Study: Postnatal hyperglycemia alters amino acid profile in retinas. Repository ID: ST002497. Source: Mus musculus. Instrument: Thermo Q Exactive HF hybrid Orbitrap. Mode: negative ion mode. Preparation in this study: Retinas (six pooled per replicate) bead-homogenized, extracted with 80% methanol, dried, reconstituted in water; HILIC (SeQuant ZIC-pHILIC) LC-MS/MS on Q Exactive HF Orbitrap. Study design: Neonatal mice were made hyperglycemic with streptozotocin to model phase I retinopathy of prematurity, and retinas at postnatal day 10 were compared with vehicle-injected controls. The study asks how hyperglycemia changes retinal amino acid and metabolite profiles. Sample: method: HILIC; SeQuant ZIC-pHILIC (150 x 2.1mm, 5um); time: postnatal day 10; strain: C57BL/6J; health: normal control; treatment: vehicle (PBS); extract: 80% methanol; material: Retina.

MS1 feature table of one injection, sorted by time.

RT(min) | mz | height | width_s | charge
6.68 | 327.044 | 1.4e5 | 18 | -
6.68 | 422.087 | 7.9e4 | 12 | -
6.68 | 112.016 | 3.4e4 | 19 | -
6.68 | 413.168 | 3.0e4 | 23 | 1
6.68 | 298.106 | 2.5e4 | 21 | -
6.68 | 452.105 | 1.9e4 | 16 | -
6.68 | 515.109 | 1.6e4 | 14 | -
6.68 | 194.905 | 1.5e4 | 20 | -
6.70 | 110.998 | 6.3e4 | 11 | -
6.70 | 433.073 | 4.5e4 | 22 | 1
6.70 | 324.986 | 2.9e4 | 22 | -
6.70 | 301.140 | 2.9e4 | 21 | -
6.70 | 360.998 | 2.6e4 | 12 | -
6.70 | 242.995 | 2.6e4 | 18 | -
6.70 | 481.194 | 2.6e4 | 22 | -
6.70 | 244.059 | 2.5e4 | 19 | -
6.70 | 394.092 | 2.4e4 | 19 | -
6.70 | 106.020 | 2.4e4 | 37 | -
6.70 | 341.039 | 1.6e4 | 18 | -
6.73 | 133.051 | 1.3e5 | 15 | -
6.73 | 148.050 | 1.1e5 | 20 | -
6.73 | 173.094 | 6.2e4 | 7 | -
6.73 | 110.024 | 4.5e4 | 22 | -
6.73 | 430.123 | 4.0e4 | 14 | -
6.73 | 164.032 | 3.5e4 | 9 | -
6.73 | 173.046 | 2.6e4 | 9 | -
6.73 | 425.013 | 2.0e4 | 23 | -
6.73 | 185.082 | 1.9e4 | 11 | -
6.75 | 110.997 | 6.2e4 | 6 | -
6.75 | 103.020 | 3.6e4 | 13 | -
6.75 | 242.992 | 2.7e4 | 15 | -
6.75 | 184.062 | 2.2e4 | 16 | -
6.78 | 204.063 | 3.0e4 | 17 | -
6.78 | 322.988 | 2.7e4 | 23 | -
6.80 | 401.083 | 6.5e4 | 15 | -
6.80 | 423.065 | 3.0e4 | 12 | -
6.80 | 150.022 | 2.2e4 | 19 | -
6.80 | 250.075 | 1.8e4 | 18 | -
6.80 | 248.054 | 1.8e4 | 19 | -
6.80 | 289.140 | 1.7e4 | 19 | -
6.82 | 131.035 | 1.3e5 | 8 | -
6.82 | 91.029 | 1.3e5 | 16 | -
6.82 | 133.051 | 1.0e5 | 15 | -
6.82 | 147.044 | 1.0e5 | 17 | -
6.82 | 173.095 | 9.3e4 | 5 | -
6.82 | 157.051 | 7.8e4 | 20 | -
6.82 | 328.045 | 6.3e4 | 20 | -
6.82 | 190.073 | 4.1e4 | 28 | -
6.82 | 91.039 | 1.9e4 | 7 | -
6.82 | 351.133 | 1.7e4 | 11 | -
6.84 | 89.007 | 6.6e4 | 12 | -
6.84 | 350.109 | 5.5e4 | 20 | -
6.84 | 410.156 | 2.7e4 | 11 | 1
6.84 | 180.033 | 2.6e4 | 23 | -
6.84 | 417.165 | 2.3e4 | 14 | -
6.84 | 260.059 | 1.6e4 | 14 | -
6.87 | 165.068 | 2.0e4 | 18 | -
6.89 | 338.037 | 9.4e4 | 16 | -
6.89 | 173.095 | 8.4e4 | 8 | -
6.89 | 308.073 | 2.9e4 | 13 | -
6.89 | 94.963 | 2.9e4 | 23 | -
6.89 | 341.080 | 2.9e4 | 10 | -
6.89 | 509.153 | 2.7e4 | 11 | -
6.89 | 222.853 | 2.6e4 | 9 | -
6.89 | 437.067 | 2.0e4 | 6 | -
6.89 | 156.074 | 2.0e4 | 14 | -
6.89 | 174.040 | 1.6e4 | 16 | -
6.91 | 300.110 | 1.0e5 | 12 | -
6.91 | 480.113 | 6.1e4 | 15 | 1
6.91 | 332.119 | 5.0e4 | 13 | -
6.91 | 135.059 | 4.7e4 | 17 | -
6.91 | 116.034 | 4.2e4 | 19 | -
6.91 | 348.064 | 2.4e4 | 12 | -
6.94 | 136.027 | 9.4e4 | 16 | -
6.94 | 346.119 | 4.6e4 | 21 | -
6.94 | 381.116 | 4.1e4 | 11 | -
6.94 | 344.074 | 4.0e4 | 17 | -
6.94 | 89.083 | 3.7e4 | 16 | -
6.94 | 310.137 | 3.4e4 | 12 | -
6.94 | 318.082 | 2.6e4 | 12 | -
6.94 | 333.094 | 2.3e4 | 15 | -
6.94 | 490.140 | 2.0e4 | 11 | -
6.94 | 225.961 | 1.8e4 | 15 | -
6.94 | 186.997 | 1.7e4 | 10 | -
6.94 | 280.993 | 1.6e4 | 10 | -
6.94 | 353.542 | 1.6e4 | 18 | -
6.96 | 189.056 | 5.4e4 | 4 | -
6.96 | 502.095 | 2.9e4 | 16 | -
6.96 | 451.073 | 2.6e4 | 14 | -
6.96 | 504.140 | 1.6e4 | 11 | -
6.96 | 332.992 | 1.6e4 | 11 | -
6.98 | 149.046 | 6.3e4 | 7 | -
6.98 | 88.992 | 6.3e4 | 17 | -
6.98 | 271.069 | 5.4e4 | 13 | -
6.98 | 308.996 | 3.6e4 | 18 | -
6.98 | 162.022 | 3.0e4 | 16 | -
6.98 | 185.081 | 2.8e4 | 15 | -
6.98 | 279.339 | 2.2e4 | 9 | -
6.98 | 172.986 | 2.1e4 | 17 | -
7.00 | 170.996 | 5.6e4 | 39 | -
7.00 | 223.963 | 3.2e4 | 16 | -
7.00 | 233.154 | 2.9e4 | 16 | -
7.00 | 309.025 | 2.6e4 | 8 | -
7.00 | 334.027 | 2.5e4 | 5 | -
7.00 | 329.037 | 2.0e4 | 13 | -
7.00 | 276.931 | 2.0e4 | 28 | -
7.00 | 294.049 | 1.7e4 | 9 | -
7.00 | 461.761 | 1.6e4 | 8 | -
7.02 | 270.975 | 1.3e5 | 14 | -
7.02 | 337.015 | 1.1e5 | 16 | 1
7.02 | 90.042 | 5.3e4 | 13 | -
7.02 | 171.138 | 4.6e4 | 14 | -
7.02 | 473.054 | 2.8e4 | 8 | -
7.02 | 192.022 | 1.7e4 | 17 | -
7.04 | 219.013 | 9.9e4 | 19 | -
7.04 | 90.010 | 5.2e4 | 15 | -
7.04 | 124.000 | 4.8e4 | 10 | -
7.04 | 192.997 | 4.8e4 | 15 | -
7.04 | 135.001 | 4.7e4 | 15 | -
7.04 | 211.008 | 4.6e4 | 17 | -
7.04 | 88.792 | 2.9e4 | 10 | -
7.04 | 89.255 | 2.6e4 | 13 | -
7.04 | 271.975 | 2.6e4 | 13 | -
7.04 | 165.039 | 2.6e4 | 11 | -
7.04 | 461.768 | 2.5e4 | 16 | -
7.04 | 217.035 | 2.2e4 | 6 | -
7.04 | 235.170 | 1.9e4 | 21 | -
7.04 | 232.929 | 1.8e4 | 17 | -
7.04 | 208.934 | 1.7e4 | 16 | -
7.04 | 285.134 | 1.6e4 | 19 | -
7.06 | 189.057 | 1.2e5 | 11 | -
7.06 | 179.055 | 5.8e4 | 11 | -
7.06 | 204.087 | 4.6e4 | 13 | -
7.06 | 269.979 | 3.6e4 | 15 | -
7.06 | 258.921 | 3.5e4 | 27 | -
7.06 | 188.060 | 3.4e4 | 13 | -
7.06 | 905.062 | 3.2e4 | 18 | -
7.06 | 377.008 | 3.1e4 | 13 | -
7.06 | 628.512 | 3.0e4 | 15 | -
7.06 | 226.267 | 2.9e4 | 13 | -
7.06 | 353.539 | 2.9e4 | 18 | -
7.06 | 134.022 | 2.5e4 | 8 | -
7.06 | 279.342 | 2.4e4 | 17 | -
7.06 | 133.885 | 2.3e4 | 17 | -
7.06 | 157.130 | 2.3e4 | 17 | -
7.06 | 115.442 | 2.2e4 | 14 | -
7.06 | 88.385 | 1.9e4 | 18 | -
7.06 | 114.023 | 1.9e4 | 10 | -
7.06 | 240.995 | 1.8e4 | 18 | -
7.06 | 235.082 | 1.7e4 | 11 | -
7.08 | 129.018 | 1.4e5 | 5 | -
7.08 | 223.039 | 1.3e5 | 14 | -
7.08 | 287.989 | 1.3e5 | 14 | -
7.08 | 71.013 | 1.2e5 | 19 | -
7.08 | 115.020 | 7.5e4 | 15 | -
7.08 | 89.254 | 3.9e4 | 15 | -
7.08 | 366.963 | 3.5e4 | 13 | -
7.08 | 247.044 | 3.4e4 | 9 | -
7.08 | 133.030 | 2.4e4 | 19 | -
7.08 | 88.039 | 2.1e4 | 11 | -
7.08 | 100.563 | 1.9e4 | 18 | -
7.08 | 330.978 | 1.5e4 | 19 | -
7.10 | 226.083 | 1.3e5 | 14 | -
7.10 | 236.998 | 8.4e4 | 11 | -
7.10 | 222.853 | 5.3e4 | 14 | -
7.10 | 289.985 | 5.0e4 | 15 | -
7.10 | 99.008 | 3.7e4 | 32 | -
7.10 | 267.110 | 3.6e4 | 16 | -
7.10 | 336.898 | 3.5e4 | 27 | -
7.10 | 278.070 | 2.5e4 | 10 | -
7.10 | 324.075 | 2.5e4 | 19 | -
7.10 | 628.518 | 2.3e4 | 14 | -
7.10 | 274.093 | 1.6e4 | 19 | -
7.13 | 232.924 | 7.0e4 | 13 | -
7.13 | 161.044 | 4.9e4 | 15 | -
7.13 | 262.977 | 4.7e4 | 14 | -
7.13 | 147.029 | 3.3e4 | 20 | -
7.13 | 201.057 | 3.3e4 | 9 | -
7.13 | 192.001 | 1.7e4 | 14 | -
7.13 | 115.443 | 1.5e4 | 21 | -
7.13 | 352.960 | 1.5e4 | 15 | -
7.15 | 166.956 | 7.9e4 | 20 | -
7.15 | 173.956 | 7.4e4 | 16 | 1
7.15 | 174.954 | 5.4e4 | 11 | -
7.15 | 302.970 | 4.9e4 | 10 | -
7.15 | 94.963 | 4.0e4 | 19 | -
7.15 | 145.982 | 2.8e4 | 14 | -
7.15 | 250.036 | 2.7e4 | 21 | -
7.15 | 262.989 | 2.2e4 | 9 | -
7.15 | 113.988 | 2.0e4 | 4 | -
7.15 | 156.942 | 1.9e4 | 18 | -
7.15 | 191.093 | 1.8e4 | 18 | -
7.17 | 163.061 | 1.3e5 | 22 | -
7.17 | 131.035 | 1.1e5 | 8 | -
7.17 | 228.931 | 7.5e4 | 13 | -
7.17 | 260.096 | 3.6e4 | 18 | -
7.17 | 166.061 | 2.7e4 | 18 | -
7.17 | 202.073 | 2.7e4 | 25 | -
7.17 | 106.020 | 2.5e4 | 20 | -
7.17 | 184.061 | 2.4e4 | 6 | -
